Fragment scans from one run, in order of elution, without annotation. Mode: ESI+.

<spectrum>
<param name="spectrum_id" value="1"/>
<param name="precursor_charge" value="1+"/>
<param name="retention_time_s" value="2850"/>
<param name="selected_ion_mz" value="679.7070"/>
<x>340.3568 184.0735 185.0770 423.3220 567.3240 511.2609 140.1434 186.0781 166.1592 540.4256 366.3392 623.3887</x>
<int>1.00 0.95 0.19 0.12 0.07 0.07 0.05 0.05 0.04 0.02 0.02 0.02</int>
</spectrum>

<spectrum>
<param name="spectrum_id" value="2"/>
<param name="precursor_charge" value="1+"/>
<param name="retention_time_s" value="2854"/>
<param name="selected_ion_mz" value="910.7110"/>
<x>283.0190 283.2635 311.2940 255.2321 284.0218 650.5197 133.0860 628.5382 227.2013 184.0730 342.3090 341.3035 177.1129 95.0860 265.0078 657.1885 203.1797 649.5095</x>
<int>1.00 0.49 0.29 0.29 0.17 0.14 0.09 0.08 0.08 0.05 0.05 0.04 0.03 0.03 0.03 0.03 0.03 0.02</int>
</spectrum>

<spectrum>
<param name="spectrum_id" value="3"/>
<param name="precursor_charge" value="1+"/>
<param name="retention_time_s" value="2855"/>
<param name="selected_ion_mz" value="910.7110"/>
<x>650.6318 651.5732 283.0818 311.3602 893.7800 255.2040 649.7454 880.4885 892.9005 284.1873 875.6624 628.6682 629.6266 858.1041 649.0634 669.5793 668.6536 823.6917</x>
<int>1.00 0.71 0.54 0.35 0.25 0.21 0.18 0.18 0.14 0.13 0.11 0.10 0.09 0.06 0.06 0.06 0.04 0.04</int>
</spectrum>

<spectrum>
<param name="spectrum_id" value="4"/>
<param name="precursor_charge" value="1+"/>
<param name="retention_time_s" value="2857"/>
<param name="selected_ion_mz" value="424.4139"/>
<x>406.4431 407.4012 369.1497 368.2653 396.4362 366.3924 365.3909 340.3458 392.4663 378.4533 284.2837 409.4737 394.4863 351.4227 324.3615 367.2835 95.1216 389.4492</x>
<int>1.00 0.94 0.26 0.21 0.17 0.10 0.08 0.07 0.05 0.04 0.04 0.04 0.04 0.03 0.02 0.02 0.02 0.02</int>
</spectrum>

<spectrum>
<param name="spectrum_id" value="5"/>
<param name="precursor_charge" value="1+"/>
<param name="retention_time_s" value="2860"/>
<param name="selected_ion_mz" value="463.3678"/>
<x>445.4314 141.1180 290.1548 291.1898 305.2413 142.1134 304.2348 99.1126 155.1305 351.2480 308.1828 446.1773 289.2108 309.2082 407.4440 323.2701 303.1523 123.1487</x>
<int>1.00 0.46 0.42 0.42 0.38 0.34 0.32 0.28 0.27 0.22 0.22 0.19 0.19 0.19 0.18 0.17 0.16 0.15</int>
</spectrum>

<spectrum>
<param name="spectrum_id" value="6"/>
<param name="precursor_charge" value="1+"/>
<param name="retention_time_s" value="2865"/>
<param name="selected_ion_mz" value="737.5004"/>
<x>227.2009 255.2320 256.2354 228.2041 184.0735 283.2641 199.1694 284.2671 185.0772 309.2795 200.1729</x>
<int>1.00 0.97 0.57 0.50 0.48 0.07 0.06 0.04 0.04 0.04 0.02</int>
</spectrum>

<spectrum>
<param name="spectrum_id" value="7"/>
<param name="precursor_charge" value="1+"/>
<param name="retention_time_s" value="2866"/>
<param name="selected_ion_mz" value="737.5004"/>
<x>255.2124 227.1917 256.2964 228.1752 552.6411 283.2402 184.0232 719.5909 596.5037 199.1269 720.6861 475.3625 387.3122 661.4870 718.7888 309.3608</x>
<int>1.00 0.80 0.26 0.18 0.16 0.09 0.09 0.08 0.07 0.05 0.04 0.03 0.03 0.03 0.03 0.02</int>
</spectrum>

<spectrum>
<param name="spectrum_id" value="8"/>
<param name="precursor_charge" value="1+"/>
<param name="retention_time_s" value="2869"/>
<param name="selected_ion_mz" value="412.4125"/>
<x>377.3747 394.4447 395.3720 338.3541 167.1946 359.3458 366.4286 123.1192 393.7297 301.3035 356.2892 113.0708 342.3961 382.4711 286.2949 384.4693 383.3890 380.3918</x>
<int>1.00 0.90 0.61 0.15 0.14 0.12 0.12 0.10 0.09 0.06 0.04 0.03 0.03 0.03 0.03 0.03 0.02 0.02</int>
</spectrum>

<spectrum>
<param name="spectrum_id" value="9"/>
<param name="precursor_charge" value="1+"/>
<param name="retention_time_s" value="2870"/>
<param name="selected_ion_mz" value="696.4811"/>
<x>528.2582 584.3220 592.3630 536.3018 640.3830 527.2551 567.3207 648.4255 184.0728 511.2596 535.2967 623.3846 480.2420 510.2503 309.2777 583.3112 186.0781 660.6439</x>
<int>1.00 0.87 0.66 0.52 0.34 0.33 0.31 0.31 0.27 0.26 0.19 0.19 0.15 0.14 0.13 0.12 0.11 0.10</int>
</spectrum>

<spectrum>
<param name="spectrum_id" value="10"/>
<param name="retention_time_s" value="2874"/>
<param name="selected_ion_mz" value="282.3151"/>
<x>265.2495 247.2364 264.2826 208.1809 109.1194 212.2480 149.1591 156.0193 226.1333 123.1546 207.1324 152.1206 223.1120 236.0375 142.1223 193.2194 128.1566 194.2425</x>
<int>1.00 0.48 0.26 0.13 0.09 0.07 0.06 0.05 0.05 0.05 0.04 0.04 0.04 0.04 0.03 0.03 0.03 0.03</int>
</spectrum>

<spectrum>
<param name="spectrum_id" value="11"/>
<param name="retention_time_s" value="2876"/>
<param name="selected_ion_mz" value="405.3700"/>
<x>293.2455 387.3638 294.1765 347.3807 369.4163</x>
<int>1.00 0.20 0.11 0.03 0.02</int>
</spectrum>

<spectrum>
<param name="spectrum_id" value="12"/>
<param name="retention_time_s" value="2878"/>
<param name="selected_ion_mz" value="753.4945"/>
<x>184.0734 146.9819 570.4576 694.4495 569.4547 548.4757 693.4440 309.2787 185.0775 547.4672 227.2004 389.3038 588.9578 340.3189 516.5255 748.0082 570.8804 337.9665</x>
<int>1.00 0.58 0.58 0.36 0.34 0.22 0.16 0.14 0.10 0.09 0.05 0.04 0.04 0.04 0.03 0.03 0.03 0.03</int>
</spectrum>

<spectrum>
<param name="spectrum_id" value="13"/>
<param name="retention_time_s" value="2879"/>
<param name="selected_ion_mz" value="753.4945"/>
<x>694.4750 693.4733 570.5801 735.4894 736.3857 184.0374 569.4255 612.5801 379.3689 674.5748 361.2424 393.3305 677.6521 392.4355 706.6633 654.3653 364.3285 438.9550</x>
<int>1.00 0.36 0.17 0.15 0.10 0.09 0.09 0.08 0.05 0.05 0.05 0.04 0.03 0.03 0.03 0.03 0.02 0.02</int>
</spectrum>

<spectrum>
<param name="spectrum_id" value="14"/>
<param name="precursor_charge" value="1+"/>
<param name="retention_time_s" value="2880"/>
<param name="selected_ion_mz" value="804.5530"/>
<x>184.0258 786.6401 619.5830 745.5214 785.7398</x>
<int>1.00 0.23 0.13 0.03 0.03</int>
</spectrum>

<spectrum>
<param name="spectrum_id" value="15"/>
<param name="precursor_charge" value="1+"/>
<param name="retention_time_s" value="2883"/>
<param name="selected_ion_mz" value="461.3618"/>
<x>289.0951 141.1237 303.1259 155.1128 99.1068 85.1153 307.2037 321.2318 149.0276 83.0985 113.1365 443.6613</x>
<int>1.00 0.73 0.71 0.58 0.41 0.34 0.29 0.26 0.11 0.07 0.06 0.02</int>
</spectrum>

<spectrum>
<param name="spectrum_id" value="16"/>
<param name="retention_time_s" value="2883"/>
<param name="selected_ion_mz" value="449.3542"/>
<x>431.4308 291.1767 290.1634 141.1193 142.1299 289.2347 309.1765 99.1304 308.1984 391.3979 143.1481 86.0916 100.1169 149.0471 151.1093 413.4225 150.0706 123.1139</x>
<int>1.00 0.98 0.88 0.85 0.62 0.40 0.33 0.26 0.22 0.18 0.17 0.17 0.16 0.10 0.10 0.10 0.08 0.08</int>
</spectrum>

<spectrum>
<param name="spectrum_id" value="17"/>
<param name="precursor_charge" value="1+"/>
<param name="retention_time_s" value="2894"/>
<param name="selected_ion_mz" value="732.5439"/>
<x>184.0435 185.0658 715.5306 255.2150 227.1805 186.0268 714.5966 591.6363</x>
<int>1.00 0.23 0.22 0.19 0.17 0.11 0.06 0.03</int>
</spectrum>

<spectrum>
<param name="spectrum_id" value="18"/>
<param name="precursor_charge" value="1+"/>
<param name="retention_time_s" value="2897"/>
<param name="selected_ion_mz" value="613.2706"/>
<x>596.2735 239.2032 595.6367 339.9824 594.1965</x>
<int>1.00 0.43 0.29 0.22 0.03</int>
</spectrum>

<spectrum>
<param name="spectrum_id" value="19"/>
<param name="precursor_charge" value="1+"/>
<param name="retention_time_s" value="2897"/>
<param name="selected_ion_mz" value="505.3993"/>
<x>487.5513 449.3979 448.4201 165.0541 497.1974 459.3368 309.3066 393.3180 359.3952 335.4021 291.2708 477.6716 363.4154 195.1976 389.4568 392.4134 135.1476 391.4818</x>
<int>1.00 0.23 0.12 0.05 0.05 0.05 0.04 0.04 0.03 0.03 0.03 0.03 0.02 0.02 0.02 0.02 0.02 0.02</int>
</spectrum>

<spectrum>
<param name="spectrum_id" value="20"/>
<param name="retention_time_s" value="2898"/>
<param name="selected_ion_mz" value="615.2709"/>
<x>598.0887 239.1804 596.7918 341.9678 240.2204 607.2386 339.9781 241.2730 341.0751 538.8646 502.3955</x>
<int>1.00 0.28 0.14 0.09 0.08 0.07 0.06 0.06 0.05 0.03 0.03</int>
</spectrum>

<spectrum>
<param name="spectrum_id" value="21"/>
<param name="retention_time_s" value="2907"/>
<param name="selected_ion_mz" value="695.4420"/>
<x>583.3177 527.2551 184.0733 363.1718 471.1922 639.3798 221.1535 185.0768 419.2344 186.0775 535.2969 591.3612 307.1089 347.1763 509.2427 695.4432 237.1485 480.2409</x>
<int>1.00 0.77 0.75 0.74 0.56 0.54 0.36 0.25 0.24 0.17 0.16 0.15 0.14 0.12 0.12 0.11 0.10 0.09</int>
</spectrum>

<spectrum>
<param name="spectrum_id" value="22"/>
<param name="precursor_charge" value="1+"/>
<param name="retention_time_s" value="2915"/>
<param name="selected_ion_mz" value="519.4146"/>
<x>501.5078 463.4096 502.3825 483.5709 473.5060 151.1269 309.0550 123.1433 461.4561 238.2104 263.2309 459.4831 421.4307 489.5670 474.4191 475.4914 335.3422 237.2973</x>
<int>1.00 0.14 0.10 0.08 0.06 0.05 0.04 0.04 0.03 0.03 0.03 0.03 0.03 0.03 0.03 0.03 0.03 0.02</int>
</spectrum>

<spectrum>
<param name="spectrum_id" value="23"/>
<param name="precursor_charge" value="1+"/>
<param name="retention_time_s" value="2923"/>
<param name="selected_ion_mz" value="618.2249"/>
<x>599.5532 600.5690 559.5432 581.5526 601.5528 560.6073 561.4089 506.4555 582.5742 562.5185 279.3458 557.5500 265.2679 309.3843 558.5399 307.1500 503.2496 609.1877</x>
<int>1.00 0.74 0.14 0.11 0.10 0.10 0.08 0.07 0.07 0.07 0.06 0.06 0.06 0.06 0.06 0.06 0.05 0.04</int>
</spectrum>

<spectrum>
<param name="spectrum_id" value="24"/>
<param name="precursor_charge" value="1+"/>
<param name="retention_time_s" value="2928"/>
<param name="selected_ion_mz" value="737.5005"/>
<x>184.0733 309.2781 281.2478 199.1694 283.2624 284.2652 596.4824 185.0789 227.2009 554.4812 200.1722 361.1357 571.4380 670.4789 221.1552 352.2871 280.2537 550.6993</x>
<int>1.00 0.51 0.49 0.47 0.46 0.17 0.13 0.10 0.09 0.09 0.07 0.07 0.06 0.06 0.06 0.05 0.05 0.05</int>
</spectrum>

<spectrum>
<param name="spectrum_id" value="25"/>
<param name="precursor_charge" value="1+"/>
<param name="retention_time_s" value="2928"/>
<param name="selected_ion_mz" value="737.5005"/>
<x>596.6207 552.5295 283.3361 678.3959 309.2899 184.0961 199.1992 719.5432 281.2879 483.4075 661.4835 482.3583 679.5009 227.2420 720.6235 255.2890 718.1724 354.2833</x>
<int>1.00 0.90 0.77 0.44 0.44 0.36 0.35 0.31 0.23 0.21 0.20 0.19 0.16 0.15 0.15 0.12 0.12 0.09</int>
</spectrum>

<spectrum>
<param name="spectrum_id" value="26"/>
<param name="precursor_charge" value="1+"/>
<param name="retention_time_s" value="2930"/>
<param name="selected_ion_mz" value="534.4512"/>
<x>516.5754 479.3103 517.3989 478.4269 498.5909 447.4770 476.5471 228.2524 422.6870 499.5085 423.4205 515.8787 506.5103 150.9617 477.3951 502.4778 366.4081 518.3732</x>
<int>1.00 0.47 0.41 0.11 0.11 0.08 0.08 0.07 0.06 0.05 0.05 0.04 0.04 0.04 0.04 0.04 0.04 0.03</int>
</spectrum>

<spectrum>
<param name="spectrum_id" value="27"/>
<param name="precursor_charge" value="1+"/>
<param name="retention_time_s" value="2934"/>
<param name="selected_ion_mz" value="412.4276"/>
<x>394.4045 301.1407 300.3260 356.3881 338.3752 310.3112 351.3612 90.0547 189.0149 382.4034 352.3612 352.3839 296.3315 109.1012 97.1013 326.3439 282.3151 370.3938</x>
<int>1.00 0.34 0.23 0.12 0.10 0.10 0.09 0.07 0.07 0.06 0.06 0.05 0.05 0.05 0.05 0.05 0.04 0.04</int>
</spectrum>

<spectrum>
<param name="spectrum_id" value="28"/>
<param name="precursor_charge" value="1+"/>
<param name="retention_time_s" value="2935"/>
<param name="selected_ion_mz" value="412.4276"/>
<x>394.3714 395.4390 377.3137 342.3441 356.4407 301.2057 367.3804 123.1205 380.4391 382.3796 326.3918 167.1694</x>
<int>1.00 0.34 0.23 0.10 0.08 0.06 0.04 0.04 0.03 0.03 0.02 0.02</int>
</spectrum>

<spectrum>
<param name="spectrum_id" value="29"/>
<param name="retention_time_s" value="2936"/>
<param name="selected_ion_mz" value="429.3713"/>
<x>341.0138 201.1367 358.9991 342.0043 165.0969 411.4311 173.0677 373.2508 219.2012 360.0583 401.3890 410.7791</x>
<int>1.00 0.31 0.15 0.12 0.09 0.06 0.06 0.05 0.04 0.02 0.02 0.02</int>
</spectrum>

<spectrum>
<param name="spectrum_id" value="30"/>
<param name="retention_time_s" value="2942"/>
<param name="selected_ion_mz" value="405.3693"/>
<x>293.2345 405.3750 387.3643 294.1947 347.3581</x>
<int>1.00 0.72 0.15 0.05 0.03</int>
</spectrum>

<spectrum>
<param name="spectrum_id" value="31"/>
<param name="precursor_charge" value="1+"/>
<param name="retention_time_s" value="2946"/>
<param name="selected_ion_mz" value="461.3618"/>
<x>303.1196 289.0800 141.1483 155.1296 99.1040 307.2085 321.2058 149.0421 113.0994 443.5329 287.2078</x>
<int>1.00 0.98 0.77 0.58 0.43 0.34 0.24 0.12 0.10 0.06 0.02</int>
</spectrum>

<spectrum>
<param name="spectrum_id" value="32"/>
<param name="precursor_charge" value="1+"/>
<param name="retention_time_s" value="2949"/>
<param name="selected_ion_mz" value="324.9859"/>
<x>307.2818 267.2635 306.2644 280.1520 289.2923 123.1613 241.2965 293.3646 109.1325 137.1279 111.1516 283.3015 151.1276 215.2300 308.3037 153.1325 177.2270 233.2440</x>
<int>1.00 0.34 0.22 0.22 0.16 0.10 0.09 0.08 0.07 0.07 0.07 0.06 0.06 0.06 0.06 0.06 0.06 0.05</int>
</spectrum>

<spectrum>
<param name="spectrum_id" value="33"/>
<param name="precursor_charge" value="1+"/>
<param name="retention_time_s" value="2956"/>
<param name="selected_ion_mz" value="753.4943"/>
<x>694.5533 693.5358 707.6771 184.0782 735.5569 649.5903 569.5096 680.6154 570.5505 706.6322 736.5670 364.1902 612.6672 695.6128 365.4029 379.3921 705.6517 648.5858</x>
<int>1.00 0.69 0.65 0.38 0.18 0.17 0.16 0.15 0.14 0.11 0.09 0.07 0.06 0.05 0.05 0.05 0.04 0.04</int>
</spectrum>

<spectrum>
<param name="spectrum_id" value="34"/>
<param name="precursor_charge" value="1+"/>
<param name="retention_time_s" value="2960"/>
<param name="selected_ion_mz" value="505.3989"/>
<x>449.2725 109.1010 123.1172 393.2125 143.9313 95.0857 111.1171 144.8468 350.3017 120.1574 229.7722</x>
<int>1.00 0.93 0.78 0.72 0.46 0.41 0.39 0.36 0.36 0.36 0.31</int>
</spectrum>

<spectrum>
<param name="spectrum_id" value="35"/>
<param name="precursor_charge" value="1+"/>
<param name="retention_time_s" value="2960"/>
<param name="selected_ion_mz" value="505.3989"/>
<x>487.4267 449.2712 447.4114 488.4916 459.4002 469.5424 448.2926 431.4839 393.3396 221.2755 361.2320 446.3933 460.4362 392.0905 151.1919 296.3375 407.3401 476.7885</x>
<int>1.00 0.47 0.16 0.15 0.13 0.13 0.10 0.07 0.06 0.05 0.04 0.04 0.04 0.03 0.03 0.03 0.03 0.03</int>
</spectrum>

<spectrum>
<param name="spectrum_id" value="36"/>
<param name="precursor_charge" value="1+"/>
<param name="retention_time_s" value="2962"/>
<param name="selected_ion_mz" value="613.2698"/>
<x>596.0782 327.3035 594.6087 239.1945 339.9577 557.5435 482.4792 269.2605 556.4276 452.5551 577.7927 555.5726 295.3073 566.5533</x>
<int>1.00 0.62 0.31 0.31 0.16 0.09 0.07 0.04 0.03 0.03 0.02 0.02 0.02 0.02</int>
</spectrum>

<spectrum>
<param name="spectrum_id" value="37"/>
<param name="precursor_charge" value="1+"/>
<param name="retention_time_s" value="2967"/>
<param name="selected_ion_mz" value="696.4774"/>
<x>584.3217 640.3839 528.2585 363.1719 364.1747 536.3018 592.3633 221.1535 527.2553 583.3185 420.2378 472.1950 419.2327 648.4243 471.1919 567.3256 222.1560 510.2484</x>
<int>1.00 0.75 0.75 0.48 0.39 0.37 0.32 0.32 0.32 0.24 0.22 0.22 0.19 0.18 0.15 0.14 0.13 0.11</int>
</spectrum>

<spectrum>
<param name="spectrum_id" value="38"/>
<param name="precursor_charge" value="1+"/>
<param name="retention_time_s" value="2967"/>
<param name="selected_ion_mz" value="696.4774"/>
<x>679.4993 640.4443 648.4588 678.7004 639.5005 584.3846 633.5036 476.3888 420.2806 622.4565</x>
<int>1.00 0.41 0.31 0.09 0.05 0.04 0.04 0.03 0.02 0.02</int>
</spectrum>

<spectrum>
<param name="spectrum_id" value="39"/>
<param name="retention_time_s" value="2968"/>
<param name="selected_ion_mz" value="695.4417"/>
<x>583.3179 639.3802 527.2551 363.1718 419.2341 695.4422 221.1535 591.3591 647.4215 535.2963 184.0733 471.1916 509.2444 475.2971 309.2787 193.1586 281.2482 555.3222</x>
<int>1.00 0.94 0.58 0.52 0.35 0.30 0.29 0.24 0.17 0.14 0.14 0.13 0.10 0.08 0.07 0.06 0.06 0.06</int>
</spectrum>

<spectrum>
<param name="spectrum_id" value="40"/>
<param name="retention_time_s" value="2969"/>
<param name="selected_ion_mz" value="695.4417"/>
<x>639.4242 647.4890 583.4448 475.2799 419.2427 677.4880 621.3690 363.2053 565.3264</x>
<int>1.00 0.61 0.11 0.11 0.07 0.07 0.04 0.03 0.03</int>
</spectrum>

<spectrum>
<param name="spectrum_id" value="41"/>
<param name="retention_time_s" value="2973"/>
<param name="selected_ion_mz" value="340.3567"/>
<x>340.3573 324.9865</x>
<int>1.00 0.02</int>
</spectrum>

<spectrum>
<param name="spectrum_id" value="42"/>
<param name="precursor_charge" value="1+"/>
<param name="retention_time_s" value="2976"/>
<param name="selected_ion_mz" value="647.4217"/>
<x>591.4547 535.3665 479.2976 629.5931 536.3607 480.2522 506.5403 592.4197 423.3435 379.3370</x>
<int>1.00 0.26 0.17 0.07 0.05 0.04 0.04 0.03 0.03 0.02</int>
</spectrum>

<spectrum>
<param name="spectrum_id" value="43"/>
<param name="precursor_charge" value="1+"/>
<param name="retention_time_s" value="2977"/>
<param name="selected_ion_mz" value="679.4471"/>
<x>661.4523 623.3869 567.3156 607.3717 605.3890 551.3250</x>
<int>1.00 0.70 0.11 0.08 0.07 0.03</int>
</spectrum>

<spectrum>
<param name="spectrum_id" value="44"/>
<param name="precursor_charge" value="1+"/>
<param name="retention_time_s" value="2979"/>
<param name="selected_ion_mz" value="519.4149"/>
<x>501.5098 463.3395 502.5113 461.4551 483.5238 473.4329 193.1131 151.1862 391.3899 377.4148 234.2041 165.0132 277.3049 487.5927 491.4559 379.3203 477.5083 123.0811</x>
<int>1.00 0.15 0.07 0.06 0.05 0.05 0.04 0.04 0.03 0.03 0.03 0.03 0.03 0.03 0.02 0.02 0.02 0.02</int>
</spectrum>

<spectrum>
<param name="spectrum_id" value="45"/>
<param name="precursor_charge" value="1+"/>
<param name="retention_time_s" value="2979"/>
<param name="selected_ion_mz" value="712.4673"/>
<x>184.0733 199.1328 571.4710 583.3184 285.2421 639.3804 309.2790 527.2532 269.2476 227.1642 215.1278 653.4576 109.1007 133.0865 311.2940 95.0852 364.1766 179.1081</x>
<int>1.00 0.17 0.16 0.15 0.13 0.12 0.11 0.09 0.08 0.07 0.05 0.04 0.04 0.04 0.03 0.03 0.03 0.02</int>
</spectrum>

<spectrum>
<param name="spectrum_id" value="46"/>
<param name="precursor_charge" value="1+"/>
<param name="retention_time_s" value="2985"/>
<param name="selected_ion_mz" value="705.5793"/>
<x>184.0371 185.0061 687.5845 186.0257 686.5822</x>
<int>1.00 0.26 0.14 0.10 0.04</int>
</spectrum>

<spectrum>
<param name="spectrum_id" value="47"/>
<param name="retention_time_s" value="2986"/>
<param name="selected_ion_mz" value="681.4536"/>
<x>663.4674 625.3918 624.5258 569.3317 609.4141 607.3916 568.3411 623.6277 553.3534</x>
<int>1.00 0.97 0.23 0.13 0.09 0.07 0.05 0.02 0.02</int>
</spectrum>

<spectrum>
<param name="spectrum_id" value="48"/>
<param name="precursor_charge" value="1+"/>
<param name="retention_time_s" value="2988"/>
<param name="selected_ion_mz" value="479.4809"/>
<x>461.5044 151.1495 423.3599 193.1944 443.4892 123.1176 109.0929 125.1202 111.1316 137.1424 165.1597 179.1576 139.1071 435.4982 191.1960 233.2892 207.2021 462.4085</x>
<int>1.00 0.78 0.65 0.51 0.49 0.46 0.46 0.45 0.37 0.32 0.31 0.28 0.21 0.17 0.17 0.17 0.16 0.15</int>
</spectrum>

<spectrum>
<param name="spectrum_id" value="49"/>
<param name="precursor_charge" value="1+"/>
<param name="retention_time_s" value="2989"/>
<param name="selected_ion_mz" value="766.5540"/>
<x>625.6672 679.4565 749.6313 748.6436 375.1859 581.5125 707.4777 184.0477 625.0162 580.6370 668.6320 392.3391 377.2905 605.7100 647.6130 708.6003 579.6130 623.5250</x>
<int>1.00 0.58 0.55 0.41 0.20 0.19 0.15 0.14 0.09 0.08 0.07 0.07 0.06 0.05 0.05 0.05 0.05 0.04</int>
</spectrum>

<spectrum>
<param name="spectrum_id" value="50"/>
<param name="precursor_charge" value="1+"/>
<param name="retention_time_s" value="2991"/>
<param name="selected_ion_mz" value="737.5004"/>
<x>552.5770 679.6257 184.0658 551.8008 720.3957 678.5679 482.5552 483.4295 681.6255 719.2446 465.4128 676.9406 344.3460 380.4235 704.6279 707.6513 481.4942 589.6154</x>
<int>1.00 0.84 0.48 0.25 0.23 0.19 0.16 0.16 0.13 0.11 0.09 0.09 0.08 0.07 0.07 0.07 0.06 0.06</int>
</spectrum>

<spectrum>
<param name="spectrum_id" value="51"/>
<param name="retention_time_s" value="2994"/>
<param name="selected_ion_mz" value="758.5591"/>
<x>184.0393 185.0475 186.0707 740.6797</x>
<int>1.00 0.25 0.11 0.03</int>
</spectrum>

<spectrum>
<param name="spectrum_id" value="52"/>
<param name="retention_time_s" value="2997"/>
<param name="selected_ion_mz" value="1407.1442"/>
<x>703.6455 704.5798 886.7034 887.6648 717.5873 685.5944 718.6272</x>
<int>1.00 0.65 0.62 0.50 0.04 0.03 0.03</int>
</spectrum>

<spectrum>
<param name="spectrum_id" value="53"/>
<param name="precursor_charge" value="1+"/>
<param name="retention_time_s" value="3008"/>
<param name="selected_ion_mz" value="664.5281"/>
<x>184.0534 608.4593 607.5595 647.5820 552.3380 646.6315 609.4276 606.4525</x>
<int>1.00 0.59 0.11 0.08 0.05 0.04 0.03 0.03</int>
</spectrum>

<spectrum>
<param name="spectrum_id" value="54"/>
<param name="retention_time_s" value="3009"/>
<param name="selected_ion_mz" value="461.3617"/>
<x>289.1203 303.0895 141.1590 155.1283 99.1101 307.2643 321.1545 149.0233 445.1229 443.3329 83.1195 195.1976</x>
<int>1.00 0.95 0.81 0.70 0.41 0.40 0.31 0.17 0.08 0.06 0.05 0.03</int>
</spectrum>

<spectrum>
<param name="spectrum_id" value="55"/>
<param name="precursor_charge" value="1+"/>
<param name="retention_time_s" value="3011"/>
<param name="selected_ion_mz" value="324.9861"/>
<x>307.0886 267.2795 269.2083 289.1437 280.2158 279.3197 123.1383 213.2665 265.1172 137.1577 227.2512 293.3316 193.1510 249.2718 241.2355 191.1873 167.1936 239.3036</x>
<int>1.00 0.27 0.17 0.14 0.13 0.10 0.10 0.09 0.07 0.07 0.07 0.07 0.07 0.06 0.05 0.04 0.04 0.04</int>
</spectrum>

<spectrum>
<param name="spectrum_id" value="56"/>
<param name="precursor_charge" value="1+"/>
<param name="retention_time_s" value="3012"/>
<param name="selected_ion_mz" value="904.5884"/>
<x>886.7186 887.8171 895.2520 309.3686 845.5412 841.6758 868.8552 310.2631 738.8662 846.7377 858.7054 399.4460 870.1158 662.5299 721.5878 611.5630 255.2497 834.6390</x>
<int>1.00 0.85 0.32 0.32 0.31 0.20 0.20 0.18 0.17 0.17 0.15 0.14 0.14 0.14 0.14 0.14 0.13 0.13</int>
</spectrum>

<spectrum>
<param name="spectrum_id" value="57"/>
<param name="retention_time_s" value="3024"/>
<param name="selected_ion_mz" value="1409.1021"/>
<x>889.6702 706.5803 703.6261 888.9099 704.6678 705.7720 887.7178 720.5834 886.7571 717.5977 890.5414 685.5841</x>
<int>1.00 0.82 0.77 0.26 0.25 0.24 0.15 0.09 0.06 0.04 0.03 0.03</int>
</spectrum>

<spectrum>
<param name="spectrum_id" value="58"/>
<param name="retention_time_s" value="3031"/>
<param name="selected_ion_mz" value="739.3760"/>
<x>722.2975 184.0455 598.5068 365.3128 648.5386 720.7873 597.5371</x>
<int>1.00 0.18 0.13 0.04 0.03 0.03 0.03</int>
</spectrum>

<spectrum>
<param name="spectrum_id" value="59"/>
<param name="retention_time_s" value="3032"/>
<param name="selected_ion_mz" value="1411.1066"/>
<x>890.7537 889.8385 707.6266 706.6827 704.7180 703.7097 891.6869 705.8043 708.6188 721.6674 889.1378 720.6665 887.8993 717.7191 718.7288 722.6656 686.6717 810.7593</x>
<int>1.00 0.79 0.78 0.64 0.63 0.49 0.34 0.22 0.21 0.10 0.08 0.07 0.04 0.03 0.02 0.02 0.02 0.02</int>
</spectrum>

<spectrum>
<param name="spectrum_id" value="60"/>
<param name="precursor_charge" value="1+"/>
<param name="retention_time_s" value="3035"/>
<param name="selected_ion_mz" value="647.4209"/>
<x>591.3850 535.2983 479.2679 592.1084</x>
<int>1.00 0.14 0.05 0.03</int>
</spectrum>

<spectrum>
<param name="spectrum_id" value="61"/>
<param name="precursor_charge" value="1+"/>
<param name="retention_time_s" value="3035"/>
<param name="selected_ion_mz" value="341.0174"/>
<x>341.0177 324.9863 326.9648 109.1006 310.9659</x>
<int>1.00 0.20 0.01 0.01 0.01</int>
</spectrum>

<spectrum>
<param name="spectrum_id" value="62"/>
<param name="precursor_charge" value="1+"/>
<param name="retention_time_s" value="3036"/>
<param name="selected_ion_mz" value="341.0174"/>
<x>325.0287 326.0130 267.2160 95.1189 327.0599 305.2012 296.8514 281.2828 249.2833 143.1723 235.2468 284.2307 253.2497 266.2802 299.3380</x>
<int>1.00 0.33 0.07 0.05 0.04 0.04 0.04 0.03 0.02 0.02 0.02 0.02 0.02 0.02 0.02</int>
</spectrum>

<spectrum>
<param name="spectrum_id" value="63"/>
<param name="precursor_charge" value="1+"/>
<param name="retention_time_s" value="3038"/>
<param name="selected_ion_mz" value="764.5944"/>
<x>579.5887 706.6049 623.5529 184.0381 578.5901 746.6846 577.5972 526.3906 705.7141</x>
<int>1.00 0.79 0.63 0.52 0.06 0.05 0.05 0.04 0.04</int>
</spectrum>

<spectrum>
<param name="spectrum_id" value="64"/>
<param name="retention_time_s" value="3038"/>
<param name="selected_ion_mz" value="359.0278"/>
<x>149.1328 303.1856 121.1006 251.0467 313.2335 327.2445</x>
<int>1.00 0.87 0.82 0.71 0.71 0.66</int>
</spectrum>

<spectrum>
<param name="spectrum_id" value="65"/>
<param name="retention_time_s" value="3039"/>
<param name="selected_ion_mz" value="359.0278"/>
<x>341.3831 342.3357 303.3723 283.1503 251.0573 123.1657 217.2557 249.2750 205.0986 313.3321 340.3807 219.2712 124.8498 267.2992 317.1923 207.2603 261.3215 213.2558</x>
<int>1.00 0.37 0.37 0.25 0.23 0.22 0.21 0.21 0.20 0.20 0.19 0.18 0.18 0.15 0.15 0.14 0.14 0.13</int>
</spectrum>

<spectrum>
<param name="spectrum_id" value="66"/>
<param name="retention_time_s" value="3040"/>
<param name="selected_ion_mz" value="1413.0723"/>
<x>706.6259 707.5742 720.5922 721.6072 890.6964 889.6426 891.6926 708.5682 892.6683 704.6675 1354.1318</x>
<int>1.00 0.39 0.14 0.06 0.06 0.06 0.04 0.03 0.02 0.02 0.02</int>
</spectrum>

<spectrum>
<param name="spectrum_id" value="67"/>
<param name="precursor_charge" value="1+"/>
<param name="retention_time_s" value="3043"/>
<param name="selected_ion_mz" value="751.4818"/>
<x>705.5778 647.5213 184.0552 704.6637</x>
<int>1.00 0.22 0.13 0.06</int>
</spectrum>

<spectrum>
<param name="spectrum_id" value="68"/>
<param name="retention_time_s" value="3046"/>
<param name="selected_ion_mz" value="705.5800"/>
<x>184.0733 185.0768 186.0776 124.9996</x>
<int>1.00 0.27 0.11 0.02</int>
</spectrum>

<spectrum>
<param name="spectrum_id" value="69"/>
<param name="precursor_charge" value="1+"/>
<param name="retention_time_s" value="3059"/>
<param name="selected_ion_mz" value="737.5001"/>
<x>184.0734 661.4416 605.3771 185.0770 549.3094 552.5094 186.0776 226.1803 127.9278 405.9761 116.9412 162.9374 99.9318 193.8127 454.0138 185.1920 117.0501 299.7387</x>
<int>1.00 0.19 0.16 0.12 0.10 0.09 0.08 0.07 0.05 0.05 0.05 0.05 0.04 0.04 0.04 0.04 0.04 0.04</int>
</spectrum>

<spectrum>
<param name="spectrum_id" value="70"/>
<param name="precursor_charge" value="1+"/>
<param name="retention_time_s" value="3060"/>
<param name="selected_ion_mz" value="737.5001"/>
<x>679.4614 552.5241 184.0649 551.5094 719.5342 681.4468 226.1503 185.0705 661.6775 639.5605 186.1462 720.5976 701.8864 727.8994 728.9156 677.5397 482.4347 255.2383</x>
<int>1.00 0.56 0.23 0.11 0.08 0.07 0.06 0.06 0.05 0.05 0.05 0.04 0.04 0.03 0.03 0.03 0.03 0.03</int>
</spectrum>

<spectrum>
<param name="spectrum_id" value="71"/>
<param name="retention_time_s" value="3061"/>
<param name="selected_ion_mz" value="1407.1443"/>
<x>703.6227 886.6370 704.5474 887.6222 703.0045 717.5803 685.5826 718.6036</x>
<int>1.00 0.71 0.55 0.43 0.06 0.04 0.03 0.02</int>
</spectrum>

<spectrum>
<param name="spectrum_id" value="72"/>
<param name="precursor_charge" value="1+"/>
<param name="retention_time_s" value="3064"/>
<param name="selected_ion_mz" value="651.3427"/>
<x>634.3408 295.2701 595.3652 321.9882 633.6533 594.4122 277.3305 632.3859 341.2590 539.2938 281.3490 538.2906 309.3681 356.9527</x>
<int>1.00 0.98 0.66 0.45 0.26 0.18 0.11 0.07 0.05 0.03 0.03 0.03 0.03 0.02</int>
</spectrum>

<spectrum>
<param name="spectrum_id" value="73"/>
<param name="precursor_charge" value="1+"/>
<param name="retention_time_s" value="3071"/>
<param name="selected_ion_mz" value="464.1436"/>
<x>361.0254 343.0149 149.0447 359.0262 360.0251 225.0441 151.0413 326.9838 342.0176 341.0209 226.0430 431.0893 311.3028 144.9912 415.0570 97.0323</x>
<int>1.00 0.88 0.44 0.17 0.15 0.15 0.15 0.13 0.11 0.10 0.08 0.07 0.07 0.07 0.06 0.05</int>
</spectrum>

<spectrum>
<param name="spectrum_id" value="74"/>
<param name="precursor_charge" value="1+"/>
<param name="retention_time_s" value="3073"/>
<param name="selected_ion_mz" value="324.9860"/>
<x>307.2914 279.2072 289.2993 280.2789 266.0735 308.3309 297.0351 255.2709 267.2854 240.7498 247.1206 124.9339 268.2602 151.0976 290.2882 181.1295 153.1535 127.0462</x>
<int>1.00 0.27 0.25 0.16 0.10 0.10 0.09 0.08 0.06 0.06 0.06 0.05 0.05 0.05 0.05 0.05 0.05 0.04</int>
</spectrum>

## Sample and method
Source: Homo sapiens
Instrument: LTQ Orbitrap Velos
Method: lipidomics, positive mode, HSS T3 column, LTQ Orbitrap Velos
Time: 24 h
Material: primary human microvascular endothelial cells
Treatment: icMERS-CoV infection
Extract: MPLEx chloroform phase (lipids)
Data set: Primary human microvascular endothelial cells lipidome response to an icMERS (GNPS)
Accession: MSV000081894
